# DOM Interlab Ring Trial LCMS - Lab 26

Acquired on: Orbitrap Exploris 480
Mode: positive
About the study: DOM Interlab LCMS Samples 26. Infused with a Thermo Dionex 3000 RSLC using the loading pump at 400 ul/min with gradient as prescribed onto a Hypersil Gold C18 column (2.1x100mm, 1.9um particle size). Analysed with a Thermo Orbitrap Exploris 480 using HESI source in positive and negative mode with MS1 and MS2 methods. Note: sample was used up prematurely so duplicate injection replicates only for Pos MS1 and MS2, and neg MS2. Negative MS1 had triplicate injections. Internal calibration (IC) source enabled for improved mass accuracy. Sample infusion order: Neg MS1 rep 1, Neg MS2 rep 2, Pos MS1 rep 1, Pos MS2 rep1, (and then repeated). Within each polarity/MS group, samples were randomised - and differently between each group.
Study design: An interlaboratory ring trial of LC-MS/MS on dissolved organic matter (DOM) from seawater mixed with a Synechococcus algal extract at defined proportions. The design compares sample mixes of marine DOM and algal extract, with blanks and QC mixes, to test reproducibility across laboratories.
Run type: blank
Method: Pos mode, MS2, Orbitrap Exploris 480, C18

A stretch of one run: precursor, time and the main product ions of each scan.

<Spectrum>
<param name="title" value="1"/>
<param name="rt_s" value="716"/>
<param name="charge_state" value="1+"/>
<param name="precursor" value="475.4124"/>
<m_z>202.0777 203.0811 216.7587 417.3705 475.4121</m_z>
<intensity>100 12 3 26 93</intensity>
</Spectrum>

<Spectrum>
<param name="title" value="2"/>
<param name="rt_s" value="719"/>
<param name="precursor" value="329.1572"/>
<m_z>80.0235 91.9015 95.0464 123.0420 137.0574 142.9696 181.0833 183.0629 197.0790 202.0777 203.0814 239.9161 255.1206 329.1566</m_z>
<intensity>4 3 3 7 10 3 4 11 6 100 21 3 15 52</intensity>
</Spectrum>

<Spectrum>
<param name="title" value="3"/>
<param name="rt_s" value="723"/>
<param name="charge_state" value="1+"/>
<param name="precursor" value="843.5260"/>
<m_z>202.0777 203.0821 336.9802 379.2823 617.5110 843.5270</m_z>
<intensity>100 15 3 6 54 32</intensity>
</Spectrum>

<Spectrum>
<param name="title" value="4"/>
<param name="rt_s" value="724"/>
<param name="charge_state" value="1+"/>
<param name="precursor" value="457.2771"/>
<m_z>121.1063 123.0417 137.0571 202.0777 203.0807 433.0714 457.2772</m_z>
<intensity>3 6 4 88 16 3 100</intensity>
</Spectrum>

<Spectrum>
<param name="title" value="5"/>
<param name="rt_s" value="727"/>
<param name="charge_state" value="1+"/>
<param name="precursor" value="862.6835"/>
<m_z>200.2373 202.0777 203.0823</m_z>
<intensity>74 100 12</intensity>
</Spectrum>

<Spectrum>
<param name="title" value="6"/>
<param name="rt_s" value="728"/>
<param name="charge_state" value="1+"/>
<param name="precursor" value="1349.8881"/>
<m_z>202.0777 203.0825 685.4350 686.4390 687.4423 1170.1692</m_z>
<intensity>71 9 53 100 58 3</intensity>
</Spectrum>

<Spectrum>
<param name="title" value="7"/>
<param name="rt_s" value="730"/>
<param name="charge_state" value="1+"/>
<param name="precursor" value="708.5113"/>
<m_z>202.0777 203.0806 439.2043 495.2664 551.3282 565.8815 607.3896 663.4554</m_z>
<intensity>100 17 9 28 22 4 22 25</intensity>
</Spectrum>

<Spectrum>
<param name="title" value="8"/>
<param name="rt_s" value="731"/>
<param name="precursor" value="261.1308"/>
<m_z>96.1276 153.0695 202.0777 203.0809 261.1310</m_z>
<intensity>3 3 97 16 100</intensity>
</Spectrum>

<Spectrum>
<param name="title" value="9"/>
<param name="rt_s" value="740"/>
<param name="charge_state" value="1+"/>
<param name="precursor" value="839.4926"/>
<m_z>202.0777 203.0814 234.7980 267.8608 270.9853 284.8284 293.2640 301.2115 329.0285 583.2524 730.1580 839.4911</m_z>
<intensity>31 5 1 1 2 1 1 2 3 30 1 100</intensity>
</Spectrum>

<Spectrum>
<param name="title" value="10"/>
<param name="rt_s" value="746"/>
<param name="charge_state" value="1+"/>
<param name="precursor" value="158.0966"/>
<m_z>54.0850 55.9714 90.9767 97.0048 99.0808 102.0913 158.0964</m_z>
<intensity>7 6 9 6 6 14 100</intensity>
</Spectrum>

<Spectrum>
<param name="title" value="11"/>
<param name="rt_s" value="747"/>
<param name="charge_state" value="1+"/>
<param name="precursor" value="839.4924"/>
<m_z>102.8653 132.9455 168.0579 202.0777 203.0822 270.9863 329.0278 481.3164 507.1196 513.6248 522.7011 528.7808 560.2097 583.2520 641.6809 839.4915</m_z>
<intensity>1 1 1 26 4 2 2 1 1 1 1 1 1 24 1 100</intensity>
</Spectrum>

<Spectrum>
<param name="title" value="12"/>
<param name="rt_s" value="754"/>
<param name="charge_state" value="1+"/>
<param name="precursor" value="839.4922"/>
<m_z>186.8963 188.9509 202.0777 203.0815 270.9849 301.2113 305.7351 329.0284 495.1925 574.8641 583.2522 636.1058 839.4915</m_z>
<intensity>1 1 29 5 2 3 1 3 1 1 35 1 100</intensity>
</Spectrum>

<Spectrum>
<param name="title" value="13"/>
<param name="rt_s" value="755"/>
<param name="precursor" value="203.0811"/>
<m_z>123.9486 161.0966 185.1328 203.0811</m_z>
<intensity>5 7 11 100</intensity>
</Spectrum>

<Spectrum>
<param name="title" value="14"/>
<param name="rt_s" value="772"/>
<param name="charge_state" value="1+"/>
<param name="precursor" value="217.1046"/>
<m_z>56.9595 80.9478 90.9766 202.0777 203.0819 217.1046</m_z>
<intensity>1 10 3 44 6 100</intensity>
</Spectrum>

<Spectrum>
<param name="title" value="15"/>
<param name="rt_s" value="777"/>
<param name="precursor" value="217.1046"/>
<m_z>65.9294 80.9478 90.9766 153.1782 202.0777 203.0816 205.9271 217.1047</m_z>
<intensity>1 11 4 1 37 6 1 100</intensity>
</Spectrum>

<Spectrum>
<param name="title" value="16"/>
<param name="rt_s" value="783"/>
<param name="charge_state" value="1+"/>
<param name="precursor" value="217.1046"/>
<m_z>70.9949 80.9479 90.9766 159.1164 202.0777 203.0828 217.1045</m_z>
<intensity>1 10 3 2 37 5 100</intensity>
</Spectrum>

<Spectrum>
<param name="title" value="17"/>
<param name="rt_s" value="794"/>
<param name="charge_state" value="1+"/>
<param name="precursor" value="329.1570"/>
<m_z>82.9136 95.0466 123.0414 137.0574 138.0124 138.0660 181.0837 183.0628 197.0789 202.0777 203.0714 203.0809 204.1087 255.1207 303.7155 310.6701 329.1566</m_z>
<intensity>4 5 8 9 4 4 7 8 9 100 4 19 4 11 4 3 75</intensity>
</Spectrum>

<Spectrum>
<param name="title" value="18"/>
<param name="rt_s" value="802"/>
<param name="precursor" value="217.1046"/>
<m_z>52.8954 80.9478 90.9767 98.0603 121.1125 202.0777 203.0808 217.1047</m_z>
<intensity>1 12 3 1 1 34 6 100</intensity>
</Spectrum>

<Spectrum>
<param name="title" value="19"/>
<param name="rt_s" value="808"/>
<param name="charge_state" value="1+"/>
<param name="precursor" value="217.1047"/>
<m_z>80.9478 90.9766 157.1013 175.1119 197.9144 202.0777 203.0809 217.1046</m_z>
<intensity>12 5 1 2 1 44 8 100</intensity>
</Spectrum>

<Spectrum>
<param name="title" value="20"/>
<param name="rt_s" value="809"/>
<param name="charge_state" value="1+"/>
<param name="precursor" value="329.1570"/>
<m_z>54.0352 97.0184 123.0416 137.0575 153.0852 173.1153 181.0827 183.0630 197.0785 202.0777 203.0821 255.1204 329.1567</m_z>
<intensity>3 3 6 7 4 3 3 9 6 100 14 12 61</intensity>
</Spectrum>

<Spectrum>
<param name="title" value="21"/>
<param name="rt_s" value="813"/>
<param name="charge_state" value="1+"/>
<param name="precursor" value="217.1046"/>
<m_z>65.8964 80.9479 90.9767 171.1168 175.1121 180.8106 202.0777 203.0822 217.1047</m_z>
<intensity>1 11 3 1 1 1 33 6 100</intensity>
</Spectrum>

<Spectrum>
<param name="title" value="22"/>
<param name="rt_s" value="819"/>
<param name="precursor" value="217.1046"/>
<m_z>80.9478 90.9767 109.0651 116.0644 154.0575 173.0550 202.0777 203.0825 217.1047</m_z>
<intensity>11 3 1 1 1 2 35 4 100</intensity>
</Spectrum>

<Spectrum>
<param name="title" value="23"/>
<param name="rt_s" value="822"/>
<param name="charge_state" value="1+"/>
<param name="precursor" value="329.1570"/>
<m_z>97.0647 123.0418 137.0575 181.0840 183.0630 197.0788 202.0777 203.0830 255.1199 329.1562</m_z>
<intensity>4 8 8 4 9 7 100 8 19 46</intensity>
</Spectrum>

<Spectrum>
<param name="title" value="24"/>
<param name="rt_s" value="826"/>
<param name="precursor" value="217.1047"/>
<m_z>66.0608 80.9478 90.9765 121.1013 159.1170 175.1118 202.0777 203.0812 217.1046</m_z>
<intensity>1 12 4 1 2 1 39 5 100</intensity>
</Spectrum>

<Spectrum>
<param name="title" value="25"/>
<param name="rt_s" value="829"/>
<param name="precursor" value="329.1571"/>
<m_z>95.0471 97.0649 123.0418 137.0573 138.0653 139.9973 167.8624 181.0841 183.0631 197.0788 202.0777 203.0840 220.9706 255.1199 329.1562</m_z>
<intensity>4 4 11 10 4 3 3 4 9 9 100 14 3 14 69</intensity>
</Spectrum>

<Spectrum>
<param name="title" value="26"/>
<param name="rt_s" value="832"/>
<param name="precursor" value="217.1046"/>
<m_z>52.0059 80.9478 90.9766 133.1024 175.1120 189.1268 199.1116 202.0777 203.0818 217.1046</m_z>
<intensity>1 11 4 1 2 1 1 34 6 100</intensity>
</Spectrum>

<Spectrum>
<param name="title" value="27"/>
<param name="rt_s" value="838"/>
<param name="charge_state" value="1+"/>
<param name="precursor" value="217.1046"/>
<m_z>52.9487 63.0273 68.0809 80.9478 90.9766 127.9011 147.1167 155.0303 180.0247 202.0777 203.0825 217.1047</m_z>
<intensity>1 1 1 12 3 1 1 1 1 35 6 100</intensity>
</Spectrum>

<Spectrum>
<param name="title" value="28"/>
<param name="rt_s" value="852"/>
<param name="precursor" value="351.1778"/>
<m_z>90.9766 202.0777 203.0809 220.9347 232.9285 282.9051 300.9156 323.9318 351.1776</m_z>
<intensity>100 20 4 13 6 31 10 13 14</intensity>
</Spectrum>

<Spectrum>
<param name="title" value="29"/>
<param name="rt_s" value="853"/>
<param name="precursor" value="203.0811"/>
<m_z>69.8853 74.0326 84.9597 111.0696 111.9685 129.9790 133.9748 135.9906 151.9853 152.9950 153.1253 156.9907 162.0078 179.9803 185.0969 185.1328 203.0811</m_z>
<intensity>6 6 9 6 24 10 44 9 19 24 6 10 8 16 6 9 100</intensity>
</Spectrum>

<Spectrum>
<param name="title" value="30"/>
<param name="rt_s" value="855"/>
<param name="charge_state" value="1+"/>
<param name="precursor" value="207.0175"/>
<m_z>84.9596 115.9641 121.1015 133.9747 138.9802 153.9596 155.9748 156.9906 161.0124 165.1134 165.9911 166.0978 178.9908 184.0016 189.0914 189.1273 202.0777 203.0819 207.0178</m_z>
<intensity>3 100 3 39 4 3 4 34 3 17 21 3 6 46 4 3 81 13 24</intensity>
</Spectrum>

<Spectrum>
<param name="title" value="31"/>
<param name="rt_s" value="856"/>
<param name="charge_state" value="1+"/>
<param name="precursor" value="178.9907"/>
<m_z>43.0179 95.0855 96.9376 109.0648 109.9691 114.9485 114.9715 119.0854 127.9799 132.9589 133.1014 137.0961 137.9229 137.9645 137.9877 145.9904 150.9960 155.9333 155.9747 161.0966 173.9440 178.9907</m_z>
<intensity>4 4 4 3 17 6 12 4 27 8 4 22 6 11 6 15 8 14 100 6 3 43</intensity>
</Spectrum>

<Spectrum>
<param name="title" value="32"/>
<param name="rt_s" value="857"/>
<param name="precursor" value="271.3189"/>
<m_z>61.0226 123.0807 190.9017 202.0777 203.0828 248.8781 248.9003 271.3188</m_z>
<intensity>3 5 3 100 16 3 4 90</intensity>
</Spectrum>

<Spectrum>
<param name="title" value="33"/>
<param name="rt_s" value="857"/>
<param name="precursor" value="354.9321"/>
<m_z>200.8945 202.0777 203.0828 308.9002 331.9165 335.1840</m_z>
<intensity>3 100 12 31 16 3</intensity>
</Spectrum>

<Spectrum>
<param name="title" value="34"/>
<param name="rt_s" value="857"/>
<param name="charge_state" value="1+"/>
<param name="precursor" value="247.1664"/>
<m_z>124.0869 202.0777 203.0828 224.9270 247.1679</m_z>
<intensity>65 100 17 4 8</intensity>
</Spectrum>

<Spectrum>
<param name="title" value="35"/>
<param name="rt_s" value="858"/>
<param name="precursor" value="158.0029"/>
<m_z>97.0076 106.9919 125.0025 130.0080 148.0185 158.0029</m_z>
<intensity>14 19 100 10 27 11</intensity>
</Spectrum>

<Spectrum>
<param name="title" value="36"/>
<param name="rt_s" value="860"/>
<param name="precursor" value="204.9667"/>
<m_z>113.9636 114.9716 131.9743 132.9823 137.9878 154.9903 155.9978 176.9720 194.9827 202.0777 203.0829</m_z>
<intensity>37 28 23 12 8 19 3 27 11 100 15</intensity>
</Spectrum>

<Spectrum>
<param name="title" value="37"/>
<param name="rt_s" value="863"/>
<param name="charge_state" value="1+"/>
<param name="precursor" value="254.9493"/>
<m_z>51.9324 76.9313 97.0650 111.0440 121.9664 123.9644 128.8647 146.9800 183.2054 187.9019 195.1379 202.0777 203.0852 210.9184 213.9227 231.8913</m_z>
<intensity>3 3 4 7 11 10 6 6 3 16 4 100 18 4 5 13</intensity>
</Spectrum>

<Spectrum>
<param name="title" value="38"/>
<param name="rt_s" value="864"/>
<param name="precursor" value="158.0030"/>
<m_z>78.9970 97.0076 106.9919 125.0025 130.0079 148.0185 158.0029</m_z>
<intensity>4 13 32 100 7 19 12</intensity>
</Spectrum>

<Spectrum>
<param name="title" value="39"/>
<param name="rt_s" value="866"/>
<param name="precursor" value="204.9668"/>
<m_z>96.9611 113.9638 114.9715 131.9742 132.9822 137.9876 154.9902 176.9719 194.9828 202.0777 203.0827</m_z>
<intensity>4 13 33 6 13 6 9 36 19 100 14</intensity>
</Spectrum>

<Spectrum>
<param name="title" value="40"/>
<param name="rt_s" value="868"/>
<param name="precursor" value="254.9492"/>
<m_z>64.9405 121.9661 123.9644 128.8648 144.9820 148.8384 167.1068 187.9017 202.0777 203.0826 213.9232 231.8921 231.9053</m_z>
<intensity>3 5 8 6 4 3 4 10 100 17 8 18 4</intensity>
</Spectrum>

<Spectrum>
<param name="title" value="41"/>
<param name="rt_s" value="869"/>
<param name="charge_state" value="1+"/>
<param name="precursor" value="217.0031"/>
<m_z>114.9716 117.9715 129.9709 140.9874 175.9766 202.0777 203.0840</m_z>
<intensity>5 7 4 7 7 100 17</intensity>
</Spectrum>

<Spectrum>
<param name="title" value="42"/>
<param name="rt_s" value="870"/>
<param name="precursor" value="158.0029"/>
<m_z>97.0076 106.9919 114.9715 125.0025 130.0080 148.0185 158.0029</m_z>
<intensity>13 19 4 100 6 20 11</intensity>
</Spectrum>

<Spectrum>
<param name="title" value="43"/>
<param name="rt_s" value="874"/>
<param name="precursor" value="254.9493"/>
<m_z>54.9395 121.9662 123.9645 127.9047 128.8649 136.0567 137.0964 163.0529 167.8919 187.9020 195.1379 195.7904 202.0777 203.0841 213.9221 231.8910 231.9332 254.9489</m_z>
<intensity>4 7 7 3 7 3 3 4 3 12 3 3 100 20 15 16 5 7</intensity>
</Spectrum>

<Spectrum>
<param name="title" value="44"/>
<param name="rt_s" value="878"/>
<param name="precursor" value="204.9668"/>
<m_z>114.9715 132.9821 145.1013 153.0539 176.9721 194.9828 202.0777 203.0839</m_z>
<intensity>18 7 4 4 15 9 100 20</intensity>
</Spectrum>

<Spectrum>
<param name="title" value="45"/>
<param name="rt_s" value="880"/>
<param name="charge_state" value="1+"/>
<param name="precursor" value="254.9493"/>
<m_z>69.0696 81.0700 121.9663 123.9648 128.8648 169.9328 187.9019 195.1382 202.0777 203.0840 213.9229 231.8911</m_z>
<intensity>3 3 7 5 4 3 10 5 100 20 11 11</intensity>
</Spectrum>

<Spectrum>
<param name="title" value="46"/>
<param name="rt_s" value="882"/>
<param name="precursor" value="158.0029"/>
<m_z>97.0076 106.9919 114.9715 125.0025 148.0186 158.0028</m_z>
<intensity>12 19 4 100 10 9</intensity>
</Spectrum>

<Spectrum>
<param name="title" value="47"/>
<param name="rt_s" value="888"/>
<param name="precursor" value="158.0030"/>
<m_z>97.0075 106.9919 125.0025 148.0185 158.0029</m_z>
<intensity>13 20 100 8 10</intensity>
</Spectrum>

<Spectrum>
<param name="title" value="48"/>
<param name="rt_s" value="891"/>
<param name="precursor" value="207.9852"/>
<m_z>84.9595 152.0354 152.0427 166.9594 174.9853 184.9693 202.0777 203.0853 207.9846</m_z>
<intensity>3 4 3 4 10 100 88 21 12</intensity>
</Spectrum>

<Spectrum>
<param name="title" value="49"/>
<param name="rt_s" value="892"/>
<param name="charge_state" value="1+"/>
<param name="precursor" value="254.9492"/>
<m_z>98.9687 111.0443 123.9643 187.9019 195.1381 202.0777 203.0837 213.9223 231.8916 231.9334</m_z>
<intensity>3 4 5 7 7 100 17 17 15 5</intensity>
</Spectrum>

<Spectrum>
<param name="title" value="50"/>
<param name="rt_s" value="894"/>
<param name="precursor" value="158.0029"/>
<m_z>97.0076 106.9919 125.0025 148.0186 158.0029</m_z>
<intensity>13 20 100 6 9</intensity>
</Spectrum>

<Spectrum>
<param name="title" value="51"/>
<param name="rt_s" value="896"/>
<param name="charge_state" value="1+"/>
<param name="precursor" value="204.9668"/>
<m_z>114.9715 145.1011 159.1169 176.9722 187.1116 194.9826 202.0777 203.0846</m_z>
<intensity>7 5 4 8 4 4 100 21</intensity>
</Spectrum>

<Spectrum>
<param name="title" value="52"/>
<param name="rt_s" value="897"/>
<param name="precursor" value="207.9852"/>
<m_z>84.9598 143.9965 174.9853 184.9693 202.0777 203.0856 207.9852</m_z>
<intensity>4 3 6 84 100 20 12</intensity>
</Spectrum>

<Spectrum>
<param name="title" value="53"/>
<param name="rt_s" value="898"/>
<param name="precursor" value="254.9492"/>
<m_z>95.0857 102.8807 111.0442 111.0798 121.1013 121.9665 123.9645 128.8648 144.9822 153.0909 168.1595 187.9021 195.1381 202.0777 203.0849 213.9230 223.0986 231.8913 231.9333 232.0048 236.9393 237.1478</m_z>
<intensity>4 3 3 3 4 9 7 7 5 4 4 8 7 100 20 15 4 17 8 4 4 3</intensity>
</Spectrum>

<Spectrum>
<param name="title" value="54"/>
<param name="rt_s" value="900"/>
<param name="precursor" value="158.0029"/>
<m_z>97.0076 106.9919 125.0025 148.0186 158.0029</m_z>
<intensity>14 20 100 6 8</intensity>
</Spectrum>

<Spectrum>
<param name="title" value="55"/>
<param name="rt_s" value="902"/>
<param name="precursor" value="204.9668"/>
<m_z>97.0065 108.1344 114.9715 119.0856 176.9719 181.9509 194.9831 202.0777 203.0829</m_z>
<intensity>3 4 7 4 7 4 9 100 16</intensity>
</Spectrum>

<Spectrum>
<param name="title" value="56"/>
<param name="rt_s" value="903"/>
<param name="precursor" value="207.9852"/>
<m_z>70.9575 174.9851 184.9692 202.0777 202.9799 203.0849 207.9855</m_z>
<intensity>3 9 94 100 3 19 18</intensity>
</Spectrum>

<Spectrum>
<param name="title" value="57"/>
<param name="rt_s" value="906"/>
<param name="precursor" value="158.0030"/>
<m_z>97.0075 106.9919 114.9714 125.0025 148.0187 158.0028</m_z>
<intensity>12 19 3 100 4 9</intensity>
</Spectrum>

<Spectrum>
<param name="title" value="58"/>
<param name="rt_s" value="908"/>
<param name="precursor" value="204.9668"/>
<m_z>62.9823 114.9716 159.1172 176.9725 195.7660 202.0777 203.0840</m_z>
<intensity>3 4 3 4 3 100 19</intensity>
</Spectrum>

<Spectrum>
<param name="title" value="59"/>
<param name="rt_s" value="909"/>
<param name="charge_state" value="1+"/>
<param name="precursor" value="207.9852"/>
<m_z>174.9852 184.9693 202.0777 203.0853 207.9856</m_z>
<intensity>6 71 100 22 10</intensity>
</Spectrum>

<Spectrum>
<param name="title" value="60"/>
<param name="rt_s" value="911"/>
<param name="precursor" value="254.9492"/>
<m_z>123.9646 128.8648 187.9019 195.1384 202.0777 203.0855 208.8760 213.9230 231.8919 231.9333</m_z>
<intensity>6 5 7 5 100 22 4 7 12 3</intensity>
</Spectrum>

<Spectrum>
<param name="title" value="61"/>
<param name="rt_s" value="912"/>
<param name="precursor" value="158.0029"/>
<m_z>97.0076 106.9919 125.0025 148.0183 158.0027</m_z>
<intensity>13 20 100 5 8</intensity>
</Spectrum>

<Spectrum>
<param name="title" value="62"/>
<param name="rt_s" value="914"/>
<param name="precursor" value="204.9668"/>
<m_z>114.9717 145.1017 159.1171 176.9719 187.1122 202.0777 203.0836</m_z>
<intensity>4 4 4 6 4 100 17</intensity>
</Spectrum>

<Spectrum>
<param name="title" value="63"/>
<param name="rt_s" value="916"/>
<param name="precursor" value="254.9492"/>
<m_z>96.0169 121.9662 123.0807 123.9640 128.8648 187.9020 195.1378 202.0777 203.0857 213.9226 231.8913</m_z>
<intensity>3 6 4 4 3 8 4 100 24 11 14</intensity>
</Spectrum>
